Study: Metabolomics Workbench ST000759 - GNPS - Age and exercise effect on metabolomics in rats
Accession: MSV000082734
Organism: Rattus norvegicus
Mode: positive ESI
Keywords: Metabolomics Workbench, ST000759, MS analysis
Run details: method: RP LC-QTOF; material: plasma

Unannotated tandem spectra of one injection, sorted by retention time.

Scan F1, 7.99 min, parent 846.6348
mass	I
846.6431	999
828.7179	11
828.6871	9
788.6149	115
787.5983	22
787.5529	91
759.6009	14
705.5714	10
684.6505	408
682.4764	10
666.6395	194
663.5656	23
663.5123	8
648.6378	31
641.5632	23
630.6202	18
282.2750	20
184.0756	43

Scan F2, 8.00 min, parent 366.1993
mass	I
366.1985	250
331.2657	29
282.1884	71
279.0945	999
244.0033	33
201.0500	107
88.1133	390

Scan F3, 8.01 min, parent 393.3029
mass	I
281.1654	60
280.1648	77
279.1559	50
263.1594	38
169.0417	89
168.0377	107
167.0332	151
151.0514	31
151.0287	517
150.0264	774
149.0229	999
114.1339	36
113.1313	55
88.1135	30
71.0880	69
57.0718	29

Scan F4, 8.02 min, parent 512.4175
mass	I
512.4165	999
495.4750	26
495.3912	119
425.2621	10
327.2015	428
283.1697	16
239.1431	11
221.1427	34
195.1231	10
177.1100	62
175.0941	9
133.0909	20
133.0842	49
89.0629	61

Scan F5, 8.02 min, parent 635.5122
mass	I
635.5089	999
618.4354	135
59.0638	180

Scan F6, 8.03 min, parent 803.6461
mass	I
785.6802	72
413.2673	613
186.0775	92
185.0765	274
184.0735	999

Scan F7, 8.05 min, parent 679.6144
mass	I
581.5545	136
370.3525	44
89.1182	74
88.1129	724
59.0840	35
59.0633	999

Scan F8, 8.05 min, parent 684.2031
mass	I
684.2020	999
651.1470	7
489.0530	14
474.9983	7
445.1164	7
429.0892	298
415.0381	8
400.9844	24
355.0707	115
341.0180	202
324.9853	10
295.1044	12
281.0514	34
266.9985	23
221.0841	53
207.0316	30
147.0647	15

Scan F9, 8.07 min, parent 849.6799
mass	I
849.6768	999
791.6427	11
790.6030	206
790.4573	7
762.5957	19
724.3386	8
666.6089	105
644.5967	6
184.0729	12

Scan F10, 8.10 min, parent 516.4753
mass	I
516.4758	999
499.4204	17
498.4274	17
443.3562	21
429.3719	50
330.2095	39
329.2147	38
327.2598	36
205.1149	29
173.0567	59
165.0898	416
145.0673	20
143.0181	20
137.0957	12
126.1073	11
125.1071	11
88.1123	83
55.0234	24

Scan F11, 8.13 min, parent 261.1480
mass	I
201.1004	188
201.0662	376
160.0002	112
141.0396	893
141.0088	210
140.0016	418
99.9809	88
98.9763	999

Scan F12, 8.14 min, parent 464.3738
mass	I
464.3784	999
447.1263	70
343.0116	139
341.0200	77
327.0377	23
207.0293	24
102.1305	25
88.1157	115
74.0981	893

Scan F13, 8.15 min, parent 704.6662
mass	I
704.6602	774
687.5689	85
686.6107	170
370.3524	938
369.3547	999
336.2225	208
335.2235	371
318.2119	145
317.2113	245
316.2188	58
243.2136	76
185.0687	110
184.0711	261
161.1302	82
155.1078	141
147.1147	59
102.1269	33
59.0665	75

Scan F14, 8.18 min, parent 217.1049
mass	I
217.1039	999
199.1113	114
157.0216	383
155.0695	126
137.0589	24
129.0690	23
129.0506	46
98.9745	248
71.9532	69

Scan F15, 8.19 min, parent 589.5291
mass	I
589.5251	999
221.1159	15
59.0631	297

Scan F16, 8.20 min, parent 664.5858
mass	I
664.5831	999
647.5591	71
646.5970	45
646.5627	43
629.5433	609
608.4011	123
607.3799	48
552.3387	106
551.3177	45
496.2654	89
440.2149	37
369.3556	32
367.3227	49
365.3069	79
363.2932	40
341.3072	81
339.2900	220
337.2707	49

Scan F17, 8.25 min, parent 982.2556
mass	I
982.2549	999
595.1450	5
519.1304	28
503.1088	13
503.0836	5
445.1176	89
429.0901	73
415.0417	11
371.1012	156
355.0685	136
341.0192	54
297.0826	12
281.0505	43
266.9983	21
223.0645	5

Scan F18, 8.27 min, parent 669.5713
mass	I
651.6329	86
651.4465	103
413.2603	82
370.3475	78
369.3595	78
369.3419	117
59.0618	999

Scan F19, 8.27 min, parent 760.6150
mass	I
619.5986	999
184.0727	302

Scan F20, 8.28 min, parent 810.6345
mass	I
751.5196	80
669.6158	999
184.0728	955

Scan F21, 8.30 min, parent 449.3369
mass	I
449.3361	999
419.3327	53
410.3322	38
350.3427	39
59.0629	891

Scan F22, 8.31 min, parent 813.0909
mass	I
794.6848	999
650.6467	61
632.6332	471
614.6246	108
282.2783	30
264.2685	338
252.2660	25

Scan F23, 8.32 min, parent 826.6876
mass	I
815.6996	999
814.6641	30
809.6477	88
809.6102	41
778.6121	220
768.5879	42
767.6269	25
767.6074	51
767.5079	23
664.6461	54
654.6177	106
646.6433	52
575.5005	42
553.3884	32
436.3412	55
391.2841	36
264.2627	22
184.0723	322

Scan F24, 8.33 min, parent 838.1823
mass	I
838.1829	169
779.6108	180
778.6075	999
655.6215	99
654.6154	749

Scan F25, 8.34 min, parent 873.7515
mass	I
873.7530	278
815.6985	999
786.6057	145
184.0733	155

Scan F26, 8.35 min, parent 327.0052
mass	I
327.0092	597
310.1729	63
251.0466	77
251.0257	57
251.0004	606
233.0412	55
233.0289	39
215.0254	185
187.0319	65
174.9913	584
153.0705	93
152.0620	116
146.9153	29
98.9859	999
88.1138	101
80.9754	41
77.0425	23

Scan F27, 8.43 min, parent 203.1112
mass	I
186.1158	254
168.0990	194
161.0971	95
143.0539	879
143.0092	134
102.1280	151
102.0910	396
101.0089	999
82.9978	772

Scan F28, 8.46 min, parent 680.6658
mass	I
680.6644	999
670.6235	27
663.5542	31
663.4490	702
662.6378	30
607.3945	174
604.6103	28
551.3270	213
519.4409	36
495.2657	134
491.4095	66
463.3787	44
439.2060	30
383.3090	88
369.3562	15
59.0627	84

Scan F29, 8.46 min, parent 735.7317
mass	I
735.7327	999
718.5266	12
648.6553	8
648.6231	65
630.6149	149
612.6008	15
367.2480	7
282.2776	10
264.2684	28
184.0727	10
88.1133	249

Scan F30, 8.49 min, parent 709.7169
mass	I
692.6472	56
664.4682	220
664.4401	110
622.6179	585
604.6250	236
604.5907	303
594.5231	234
496.2862	95
471.3281	93
370.3490	41
369.3596	287
341.2316	371
264.2699	173
203.1293	30
166.0914	27
88.1125	999
59.0607	49

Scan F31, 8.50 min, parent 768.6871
mass	I
768.6833	999
766.2134	9
669.6382	26
627.5511	8
579.5381	45
523.4483	8
495.4062	8
389.3042	9
361.2751	16
310.3107	23
282.2806	9
184.0726	27
124.9989	5
88.1131	151

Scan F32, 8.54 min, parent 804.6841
mass	I
804.6847	999
787.6423	6
745.4770	26
744.5323	7
621.4806	29
414.2697	249
413.2667	277
376.1848	10
375.1841	15
369.3506	10
301.1411	7
184.0719	22
100.1129	56

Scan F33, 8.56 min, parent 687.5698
mass	I
687.5782	999
669.5724	36
533.4212	11
369.3513	479
319.2282	100
301.2186	24
287.2727	13
259.2498	11
243.2128	24
233.2243	10
229.1981	12
215.1773	14
205.1931	15
203.1771	11
189.1673	12
175.1455	12
161.1309	27
147.1127	18

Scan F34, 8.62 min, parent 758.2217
mass	I
758.2180	999
741.1805	8
503.1072	106
429.0867	74
415.0374	41
355.0706	46
341.0178	61
326.9651	15
295.1027	7
281.0511	128
266.9974	12
221.0843	29
207.0325	11
184.0727	31
147.0663	12

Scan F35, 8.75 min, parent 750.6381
mass	I
750.6375	999
651.6591	61
633.6234	129
397.3685	39
381.2040	38
369.3482	106
282.2773	43
265.2715	36
264.2720	25
88.1128	486

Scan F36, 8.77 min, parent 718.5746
mass	I
701.5461	197
683.5989	37
683.5303	26
369.3516	999
333.2070	142
315.1925	20
184.0706	30
147.1135	26

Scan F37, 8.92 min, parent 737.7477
mass	I
737.7493	999
720.5173	28
702.5773	28
650.6422	61
632.6323	151
614.6230	14
602.6219	6
579.5342	17
432.2889	6
384.3710	8
383.3651	5
282.2759	7
264.2693	29
88.1134	252

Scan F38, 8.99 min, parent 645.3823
mass	I
645.3801	271
628.4622	198
585.4160	147
585.2333	88
585.1906	59
463.3982	275
460.2835	999
459.2735	587
369.3530	386
281.1845	362
255.1196	73
221.1389	95
183.2051	128
178.1128	130
177.1118	126
133.0850	284
98.9813	79
89.0605	170

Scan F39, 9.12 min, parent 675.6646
mass	I
675.6654	112
658.6380	26
640.6282	999
360.3526	200

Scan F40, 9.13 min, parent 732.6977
mass	I
732.6981	999
715.6255	22
715.5400	37
697.6007	12
697.5703	13
696.5830	32
547.3351	49
411.3714	18
383.3484	41
383.3221	18
371.3692	16
370.3588	37
369.3520	13
367.3366	14
184.0719	26
177.1124	15
133.0889	15
88.1135	117

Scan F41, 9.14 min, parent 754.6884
mass	I
754.6852	999
737.6149	37
736.6459	22
718.7108	9
681.6365	37
667.6857	21
639.5632	21
613.5428	35
523.4735	28
506.3767	9
481.4014	22
369.3516	8
363.1566	12
358.1964	8
184.0748	50
132.1368	8
96.9176	8
88.1124	318

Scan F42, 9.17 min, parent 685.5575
mass	I
685.5580	999
580.5411	156
552.5080	55
524.4652	74
496.4428	91
468.4134	476
467.4086	143
440.3801	240
439.3788	108
412.3535	199
411.3450	115
384.3216	169
383.3153	129
369.3521	970
317.2110	389
299.2058	50
287.2730	39
161.1341	46

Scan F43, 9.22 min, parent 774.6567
mass	I
774.6534	999
772.2667	21
757.4806	20
756.5607	162
714.5696	49
714.5396	59
680.6249	19
640.6482	47
640.6229	42
640.6038	19
599.5039	54
477.4024	36
477.3881	24
431.2878	38
184.0714	127
116.1470	27
116.1058	42
88.1129	65

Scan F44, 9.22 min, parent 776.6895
mass	I
759.7684	48
759.7144	239
759.5300	129
740.6463	64
740.5637	48
716.5756	259
716.4629	70
675.6622	282
640.6277	999
591.3617	214
577.5214	148
369.3511	67
360.3563	197
265.1709	57
184.0721	113
133.0851	54
88.1126	497
74.1000	79

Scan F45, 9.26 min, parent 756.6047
mass	I
756.6071	999
697.4677	6
696.5844	292
695.5690	8
636.5391	17
416.3092	11
397.2918	26
369.3524	8
365.1254	7
360.3569	6
337.2422	160
184.0721	8
100.1150	12

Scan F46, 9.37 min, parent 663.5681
mass	I
663.5663	999
645.6080	48
607.3908	328
576.4212	118
562.4100	74
551.3293	241
495.2653	218
439.2036	80
369.3522	649
337.2662	20
295.2266	242
277.2147	82
247.2459	21
243.2099	27
175.1503	19
161.1298	22
147.1168	23
102.1287	33

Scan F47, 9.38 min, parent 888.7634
mass	I
888.7582	999
871.7379	644
853.7270	28
621.4935	14
617.5135	14
615.4984	339
603.5316	15
601.5208	39
591.4973	147
589.4821	273
577.5179	249
575.5037	98
573.4913	16
569.4559	39
567.4384	20
543.4396	16
277.2156	56
179.1420	21

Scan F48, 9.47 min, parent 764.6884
mass	I
764.6854	999
762.1533	11
746.7191	7
579.5303	89
575.5052	72
547.4690	32
519.4431	23
495.4504	7
493.4245	38
491.4306	6
491.4070	47
467.4082	69
465.3930	59
439.3512	7
369.3499	12
184.0735	8
102.1290	190
88.1122	6

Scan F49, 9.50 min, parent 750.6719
mass	I
750.6738	999
715.5899	28
577.5275	14
477.3951	13
451.3775	14
88.1133	389

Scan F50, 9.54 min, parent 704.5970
mass	I
704.6053	635
687.6301	21
687.5637	168
687.4598	21
669.6620	294
385.3454	31
369.3528	999
319.2255	93
301.2183	27
257.2208	42
243.2086	45
233.2176	45
229.1908	24
184.0768	50
175.1474	26
161.1304	38
147.1127	26
135.1144	29

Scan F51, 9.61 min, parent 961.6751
mass	I
961.6680	999
944.7416	60
926.7886	13
650.5199	82
649.5157	41
648.4996	23
647.5043	18
640.4987	10
639.4973	5
626.5206	78
625.5187	39
624.5077	18
623.4973	11
616.5006	12
615.5005	7
339.2907	8
88.1124	17

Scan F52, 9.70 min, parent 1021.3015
mass	I
1021.2997	999
992.7720	13
961.5688	9
878.5627	12
717.4770	11
693.5023	24
647.4976	13
59.0631	37

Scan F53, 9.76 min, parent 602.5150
mass	I
602.5197	999
585.4323	23
537.2446	37
525.2159	33
417.2654	50
417.2403	20
415.2561	7
212.1340	9
133.0923	15
88.1131	279

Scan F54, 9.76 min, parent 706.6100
mass	I
706.6087	632
689.5804	89
671.5620	27
385.3497	89
369.3511	999
367.3349	208
321.2433	45
303.2317	65
243.2096	33
233.2248	26
215.1815	23
175.1455	31
161.1301	27
147.1179	25
135.1178	21

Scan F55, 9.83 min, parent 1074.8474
mass	I
1057.8936	191
1056.9042	957
1027.8252	802
997.8167	233
997.7956	594
992.6827	186
989.7250	347
989.6924	999
973.7444	92
973.7137	299
873.6860	131
684.4712	77
647.5043	150
369.3466	198
184.0710	391
102.1282	60
100.1102	216

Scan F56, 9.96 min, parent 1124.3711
mass	I
1124.3728	999
1107.6173	53
1106.6100	40
1064.6439	52
900.7441	12
900.7208	36
88.1134	141

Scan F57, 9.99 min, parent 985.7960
mass	I
985.7899	999
968.7881	10
927.7283	77
925.7216	83
903.7152	26
900.7031	460
88.1136	10
59.0626	24

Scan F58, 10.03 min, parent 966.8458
mass	I
966.8448	999
102.1283	6
88.1133	189

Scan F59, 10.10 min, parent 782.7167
mass	I
782.7214	999
565.5187	46
551.5024	104
537.4842	480
523.4707	410
509.4541	508
495.4388	74
481.4211	20
184.0726	173

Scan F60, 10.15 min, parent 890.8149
mass	I
890.8060	999
873.7507	33
830.7419	6
789.6131	5
617.5200	11
610.4802	6
605.5547	7
603.5319	11
602.5245	7
600.5017	7
591.4909	6
586.5866	10
579.5323	20
577.5176	209
576.5068	11
575.5007	44
264.2680	10
88.1132	126

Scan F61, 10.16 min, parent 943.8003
mass	I
89.1162	108
88.1133	999

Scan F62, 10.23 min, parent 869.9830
mass	I
782.5763	993
782.5467	993
565.5263	422
184.0715	722
88.1134	999

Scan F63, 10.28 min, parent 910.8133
mass	I
893.7599	644
875.7494	47
651.5331	51
637.5178	398
625.5183	84
623.5025	322
613.5176	195
611.5027	359
591.5345	396
589.5186	999
577.5179	689
563.5021	130
339.2891	79
337.2742	49
327.2898	58
313.2737	50
299.2362	57
287.2365	63

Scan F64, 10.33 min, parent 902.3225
mass	I
902.3225	999
884.7714	176
628.5267	92
627.5284	68
626.5207	32
613.8909	244
604.5366	220
603.5294	146
602.5200	460
601.5171	225
600.5008	35
598.8600	35
597.8632	511
596.8563	48
580.5276	141
579.5266	198
578.5198	158
577.5087	56

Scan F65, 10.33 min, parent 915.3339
mass	I
915.3308	999
614.8956	20
613.8907	73
612.8831	195
611.8770	326
610.8704	309
609.8654	44

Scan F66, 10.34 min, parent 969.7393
mass	I
969.7267	801
966.7627	28
89.1167	105
88.1134	999

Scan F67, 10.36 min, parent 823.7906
mass	I
606.5494	23
580.5351	26
578.5211	406
577.5194	149
552.5051	464
551.5021	230
550.4910	999
549.4857	414
524.4748	364
523.4711	194
522.4622	51
521.4554	28
313.2715	23
239.2384	20

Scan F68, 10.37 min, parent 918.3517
mass	I
918.3481	907
614.8972	203
613.8893	999
612.8845	203

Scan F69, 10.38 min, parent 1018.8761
mass	I
1018.8811	999
1001.7347	24
1001.6848	65
958.7486	32
958.7172	56
931.7475	24
905.7819	15
905.7458	23
881.7354	15
879.7457	31
162.1079	13
161.0914	28
88.1139	110

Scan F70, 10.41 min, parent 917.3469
mass	I
917.3409	966
914.4123	23
614.8945	141
613.8890	737
612.8825	999
611.8780	212

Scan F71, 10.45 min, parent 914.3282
mass	I
914.3259	999
614.8959	7
613.8914	56
612.8850	112
611.8781	220
610.8724	298
609.8642	267
608.8588	25
592.5444	10
591.5286	6

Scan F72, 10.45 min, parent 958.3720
mass	I
958.3709	999
613.8865	16
611.8751	31
610.8932	7
610.8698	21
610.8454	6
601.5141	13
102.1263	8
100.1133	13
88.1127	12
59.0629	46

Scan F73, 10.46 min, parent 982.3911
mass	I
982.3859	999
965.7342	27
964.7380	14
604.5477	40
602.5062	43
599.4863	18
505.1097	13
430.0912	18
371.1097	17
355.0663	39
281.0504	29
100.1140	52
88.1133	139

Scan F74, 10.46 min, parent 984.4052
mass	I
984.4073	999
603.5433	14
429.0952	6
102.1287	24
100.1140	24
88.1135	146
